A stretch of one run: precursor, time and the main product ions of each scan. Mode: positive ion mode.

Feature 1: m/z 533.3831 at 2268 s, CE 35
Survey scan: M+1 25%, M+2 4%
#Peak m/z,Relative (%)
487.842,100.00
408.241,26.46
486.565,4.81
452.351,1.27

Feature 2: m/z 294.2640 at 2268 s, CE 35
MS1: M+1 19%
#Peak m/z,Relative (%)
249.159,100.00
173.032,1.64
276.276,1.06

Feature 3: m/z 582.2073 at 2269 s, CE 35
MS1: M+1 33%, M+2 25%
#Peak m/z,Relative (%)
371.008,100.00
355.178,16.60
518.863,12.90
370.376,5.14
223.052,4.31
281.205,2.13
207.167,1.78
267.081,1.59
535.822,1.53
445.050,1.34
564.217,1.17
502.799,1.16
536.884,1.14
297.134,1.08

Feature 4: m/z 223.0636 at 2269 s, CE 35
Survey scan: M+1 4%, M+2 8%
#Peak m/z,Relative (%)
207.023,100.00
209.029,8.74
205.153,1.24

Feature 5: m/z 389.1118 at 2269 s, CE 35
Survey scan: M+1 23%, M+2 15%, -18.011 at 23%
#Peak m/z,Relative (%)
296.939,100.00
371.038,20.58
149.144,12.37
325.065,9.04
343.001,6.96
166.889,5.85
223.083,5.71
281.079,4.23
326.019,3.25
135.079,2.40
353.134,1.75
133.121,1.73
137.025,1.43
348.300,1.18
373.460,1.13
309.159,1.03
308.299,1.02

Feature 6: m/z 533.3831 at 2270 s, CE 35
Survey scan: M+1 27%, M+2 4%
#Peak m/z,Relative (%)
487.863,100.00
408.254,29.35
486.737,6.76
452.320,1.19

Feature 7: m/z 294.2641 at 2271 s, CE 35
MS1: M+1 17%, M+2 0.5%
#Peak m/z,Relative (%)
249.075,100.00
173.052,1.82
276.297,1.40

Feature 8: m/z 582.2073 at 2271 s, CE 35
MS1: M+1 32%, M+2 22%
#Peak m/z,Relative (%)
370.943,100.00
355.150,16.46
518.778,12.47
223.228,3.72
297.011,3.02
535.938,2.69
280.944,2.07
207.094,2.04
444.889,1.72
502.729,1.24

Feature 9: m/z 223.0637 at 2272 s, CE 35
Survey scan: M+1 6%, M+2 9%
#Peak m/z,Relative (%)
207.037,100.00
209.123,8.92
205.148,1.14

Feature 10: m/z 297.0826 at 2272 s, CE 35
#Peak m/z,Relative (%)
281.103,100.00

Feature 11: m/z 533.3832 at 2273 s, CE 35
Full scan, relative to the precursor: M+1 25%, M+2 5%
#Peak m/z,Relative (%)
487.991,100.00
408.244,34.33
487.279,29.05
486.014,1.44
452.247,1.35
488.858,1.13

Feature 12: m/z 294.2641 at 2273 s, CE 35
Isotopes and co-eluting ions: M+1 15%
#Peak m/z,Relative (%)
249.028,100.00
173.126,2.37
252.918,2.10

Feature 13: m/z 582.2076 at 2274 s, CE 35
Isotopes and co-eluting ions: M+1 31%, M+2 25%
#Peak m/z,Relative (%)
370.955,100.00
355.097,13.44
518.897,8.77
223.156,4.14
281.156,1.98
207.146,1.84
445.085,1.75
297.101,1.34
518.224,1.19
502.677,1.09
191.108,1.01

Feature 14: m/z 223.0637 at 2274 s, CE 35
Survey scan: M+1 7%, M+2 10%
#Peak m/z,Relative (%)
207.050,100.00
209.058,8.23

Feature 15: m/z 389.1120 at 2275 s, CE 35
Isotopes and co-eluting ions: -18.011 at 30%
#Peak m/z,Relative (%)
296.983,100.00
370.929,25.98
149.189,11.14
324.984,9.55
166.932,8.06
223.126,6.72
281.047,6.60
347.869,5.78
343.218,5.49
326.290,3.92
133.055,3.39
135.123,2.91
344.137,2.84
284.932,2.45
307.177,2.34
135.958,2.11
352.905,1.72
283.063,1.68
137.113,1.62
147.157,1.50
316.296,1.34
369.025,1.32
122.936,1.29
365.858,1.27
165.111,1.21
265.959,1.14
290.250,1.08
376.911,1.05

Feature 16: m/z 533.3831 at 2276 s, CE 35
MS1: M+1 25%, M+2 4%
#Peak m/z,Relative (%)
487.963,100.00
487.307,32.18
408.266,31.91
486.127,2.52
452.096,2.02

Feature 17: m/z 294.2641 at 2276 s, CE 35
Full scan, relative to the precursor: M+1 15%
#Peak m/z,Relative (%)
249.038,100.00
173.143,2.18
276.289,1.29

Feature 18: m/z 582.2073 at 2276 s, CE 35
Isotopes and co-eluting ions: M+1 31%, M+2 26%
#Peak m/z,Relative (%)
370.943,100.00
355.108,15.67
518.785,9.78
223.179,7.77
536.181,2.50
281.224,1.81
207.106,1.62
444.870,1.12
502.924,1.09

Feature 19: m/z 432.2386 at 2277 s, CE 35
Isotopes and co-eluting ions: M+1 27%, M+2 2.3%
#Peak m/z,Relative (%)
387.076,100.00
369.233,5.39
281.068,4.65
267.131,2.33
414.201,2.02
344.128,1.81
263.154,1.10
391.187,1.03

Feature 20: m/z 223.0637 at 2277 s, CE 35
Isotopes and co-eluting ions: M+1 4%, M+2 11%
#Peak m/z,Relative (%)
207.060,100.00
209.105,8.59
205.147,1.13

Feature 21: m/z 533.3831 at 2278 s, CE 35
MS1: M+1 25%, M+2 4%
#Peak m/z,Relative (%)
488.014,100.00
487.336,46.85
408.267,39.79
452.284,3.04
431.256,1.27
489.022,1.05

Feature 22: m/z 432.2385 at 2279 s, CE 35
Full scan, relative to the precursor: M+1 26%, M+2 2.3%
#Peak m/z,Relative (%)
387.067,100.00
369.137,6.29
281.042,4.18
267.163,3.59
344.049,1.63
263.226,1.07

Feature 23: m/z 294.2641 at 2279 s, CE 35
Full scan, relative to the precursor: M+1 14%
#Peak m/z,Relative (%)
249.081,100.00
173.001,1.67
276.268,1.57
253.135,1.07

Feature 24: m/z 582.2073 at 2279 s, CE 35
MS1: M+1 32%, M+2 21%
#Peak m/z,Relative (%)
371.014,100.00
355.141,15.50
518.790,11.98
223.078,4.52
207.070,2.62
445.059,1.19
296.984,1.10
536.275,1.04

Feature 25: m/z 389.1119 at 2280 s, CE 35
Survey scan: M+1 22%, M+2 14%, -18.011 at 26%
#Peak m/z,Relative (%)
296.979,100.00
371.011,21.46
325.166,10.93
166.861,9.22
149.161,9.00
222.997,8.20
343.096,6.56
281.240,4.46
134.932,3.66
347.804,3.55
133.038,3.48
282.281,3.17
137.124,2.32
331.367,2.07
344.144,2.07
326.313,1.95
165.166,1.91
307.125,1.86
265.218,1.56
264.218,1.55
353.196,1.53
127.068,1.03
139.111,1.01

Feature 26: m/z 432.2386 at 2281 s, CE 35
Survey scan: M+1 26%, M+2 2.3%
#Peak m/z,Relative (%)
387.039,100.00
343.037,4.93
388.193,4.82
369.202,4.68
389.980,4.68
281.106,3.46
267.243,1.95
344.139,1.45
414.270,1.40
342.174,1.33
390.964,1.26
413.268,1.11

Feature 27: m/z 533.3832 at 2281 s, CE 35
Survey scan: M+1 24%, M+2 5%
#Peak m/z,Relative (%)
487.937,100.00
408.281,52.39
486.970,11.32
431.290,3.17
492.238,1.59
451.880,1.57
432.221,1.48
485.497,1.34
470.319,1.11

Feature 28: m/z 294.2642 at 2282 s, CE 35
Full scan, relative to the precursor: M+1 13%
#Peak m/z,Relative (%)
249.138,100.00
173.078,2.40
253.985,1.03

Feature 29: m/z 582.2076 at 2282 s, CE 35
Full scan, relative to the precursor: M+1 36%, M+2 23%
#Peak m/z,Relative (%)
371.023,100.00
355.190,15.55
519.058,9.11
223.024,4.54
518.437,2.31
207.170,1.80
281.302,1.76
536.060,1.74
503.023,1.65
266.994,1.53
537.053,1.19
445.005,1.08
297.019,1.08
537.959,1.05

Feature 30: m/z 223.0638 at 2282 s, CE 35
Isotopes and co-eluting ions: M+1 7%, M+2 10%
#Peak m/z,Relative (%)
207.093,100.00
209.088,10.17

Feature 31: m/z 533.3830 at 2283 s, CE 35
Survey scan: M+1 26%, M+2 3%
#Peak m/z,Relative (%)
487.939,100.00
408.249,32.96
487.176,21.45
452.238,2.61
485.957,1.82
488.748,1.21

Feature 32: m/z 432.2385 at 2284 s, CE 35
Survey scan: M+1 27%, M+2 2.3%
#Peak m/z,Relative (%)
387.048,100.00
369.271,5.94
344.169,3.33
281.051,3.08
267.218,2.46
351.066,1.95
343.100,1.64
414.258,1.58
391.061,1.41
415.213,1.02

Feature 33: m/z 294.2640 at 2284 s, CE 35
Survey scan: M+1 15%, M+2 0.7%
#Peak m/z,Relative (%)
249.047,100.00
173.072,2.06
276.200,1.39
253.934,1.37
252.895,1.10

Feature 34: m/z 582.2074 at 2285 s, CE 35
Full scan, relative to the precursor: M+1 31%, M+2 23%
#Peak m/z,Relative (%)
371.060,100.00
355.160,15.80
518.907,10.31
223.214,3.72
281.097,2.00
207.165,2.00
536.560,1.62
191.088,1.50
296.989,1.28
445.114,1.21
502.813,1.08

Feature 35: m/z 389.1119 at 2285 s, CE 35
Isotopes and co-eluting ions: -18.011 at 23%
#Peak m/z,Relative (%)
297.040,100.00
371.080,17.07
149.112,10.63
325.064,6.93
135.125,5.51
343.231,4.86
280.996,4.76
133.068,4.36
223.018,3.73
136.012,3.12
348.069,2.76
137.068,2.68
326.261,2.60
344.143,2.14
369.320,1.93
310.247,1.80
307.048,1.66
371.933,1.49
308.378,1.34
152.968,1.28
309.258,1.23
262.860,1.18
346.297,1.10
365.118,1.03

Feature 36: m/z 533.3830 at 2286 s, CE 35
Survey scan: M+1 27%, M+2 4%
#Peak m/z,Relative (%)
487.870,100.00
408.352,28.88
487.023,14.39
452.309,2.32
485.688,1.74
431.238,1.57
468.850,1.07

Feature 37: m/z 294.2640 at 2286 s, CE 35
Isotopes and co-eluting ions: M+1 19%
#Peak m/z,Relative (%)
249.100,100.00
173.126,2.18
253.135,2.08

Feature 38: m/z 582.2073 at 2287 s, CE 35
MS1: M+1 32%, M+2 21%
#Peak m/z,Relative (%)
371.063,100.00
355.159,17.80
518.940,11.96
370.382,8.85
223.133,4.50
281.120,3.18
296.869,2.33
518.239,1.64
445.146,1.49
207.103,1.30
502.676,1.24
267.136,1.08
535.890,1.07

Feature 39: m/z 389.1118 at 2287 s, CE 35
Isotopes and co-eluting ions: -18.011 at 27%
#Peak m/z,Relative (%)
296.972,100.00
371.151,17.54
149.127,10.08
343.062,7.71
325.177,7.26
166.948,6.38
223.175,5.68
135.047,3.56
370.368,3.15
326.221,2.61
136.115,2.55
348.023,2.44
344.037,2.27
133.105,2.18
281.087,2.18
137.028,2.15
352.821,1.39
119.152,1.17
151.039,1.09

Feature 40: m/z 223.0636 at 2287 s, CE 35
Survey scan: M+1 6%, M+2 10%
#Peak m/z,Relative (%)
207.068,100.00
209.143,9.61

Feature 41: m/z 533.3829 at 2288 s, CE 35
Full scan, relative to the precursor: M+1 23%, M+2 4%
#Peak m/z,Relative (%)
487.903,100.00
408.258,27.51
487.032,18.47
452.242,2.37
431.280,1.95
485.836,1.69
514.505,1.27
453.234,1.10

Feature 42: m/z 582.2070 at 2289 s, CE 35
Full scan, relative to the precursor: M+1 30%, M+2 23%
#Peak m/z,Relative (%)
371.067,100.00
355.137,17.87
518.918,12.48
281.144,2.48
223.133,2.36
444.847,1.83
207.207,1.79
503.024,1.77
536.415,1.66
297.022,1.42
267.203,1.35
535.650,1.26
564.292,1.04

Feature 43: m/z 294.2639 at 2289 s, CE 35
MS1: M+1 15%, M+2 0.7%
#Peak m/z,Relative (%)
249.082,100.00
173.117,1.70
231.030,1.35
253.987,1.10

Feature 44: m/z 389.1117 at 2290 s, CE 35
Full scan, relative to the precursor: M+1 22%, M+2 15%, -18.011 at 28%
#Peak m/z,Relative (%)
296.949,100.00
370.967,21.02
149.154,11.91
325.053,7.03
166.916,7.01
135.166,6.18
343.050,5.88
223.154,5.35
344.194,3.54
133.109,3.44
326.384,3.27
281.119,2.98
369.210,1.94
137.177,1.72
151.100,1.64
307.108,1.34
328.125,1.33
353.223,1.27
283.332,1.14

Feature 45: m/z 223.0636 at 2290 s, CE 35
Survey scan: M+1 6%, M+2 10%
#Peak m/z,Relative (%)
207.043,100.00
209.023,9.98
205.088,1.25

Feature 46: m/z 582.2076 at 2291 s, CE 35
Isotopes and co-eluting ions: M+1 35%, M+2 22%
#Peak m/z,Relative (%)
370.982,100.00
372.048,15.72
518.805,12.61
355.086,11.33
223.115,4.34
535.628,2.42
281.235,2.29
356.147,2.19
519.835,2.16
207.173,1.83
296.998,1.44
444.819,1.43
536.507,1.43
563.697,1.41

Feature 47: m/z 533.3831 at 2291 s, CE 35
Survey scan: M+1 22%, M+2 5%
#Peak m/z,Relative (%)
488.044,100.00
408.269,61.91
487.330,28.00
515.295,8.31
492.001,4.19
486.466,3.02
432.385,2.37
516.240,2.35
514.368,2.19
269.739,1.73
376.215,1.62
431.420,1.48
456.104,1.47
517.548,1.38
505.902,1.35
405.181,1.31
356.800,1.21
411.054,1.08
429.278,1.04

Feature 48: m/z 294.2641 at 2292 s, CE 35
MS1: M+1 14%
#Peak m/z,Relative (%)
249.088,100.00
173.014,2.66
253.859,1.13
252.975,1.10

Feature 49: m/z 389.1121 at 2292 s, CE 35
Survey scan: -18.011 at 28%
#Peak m/z,Relative (%)
296.985,100.00
371.047,12.99
149.191,9.59
223.094,6.75
343.292,6.34
281.155,5.63
325.152,5.57
166.965,4.75
134.965,4.47
370.281,3.52
133.139,2.94
326.004,2.89
136.102,2.55
137.067,2.54
348.046,1.69
298.984,1.35
120.040,1.19
344.149,1.08
307.168,1.02

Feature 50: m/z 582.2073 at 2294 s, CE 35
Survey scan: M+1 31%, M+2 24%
#Peak m/z,Relative (%)
370.918,100.00
371.914,14.78
355.112,13.70
518.945,10.03
223.130,3.76
536.468,2.76
356.029,2.41
207.160,1.88
535.324,1.79
519.884,1.75
518.120,1.56
539.577,1.38
537.270,1.35
281.157,1.25
297.146,1.08
564.353,1.04

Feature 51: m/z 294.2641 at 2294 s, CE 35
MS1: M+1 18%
#Peak m/z,Relative (%)
249.108,100.00
173.216,1.57
230.799,1.52
276.024,1.22
253.103,1.14

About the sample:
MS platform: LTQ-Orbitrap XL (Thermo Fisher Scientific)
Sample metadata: blank or medium control
Title: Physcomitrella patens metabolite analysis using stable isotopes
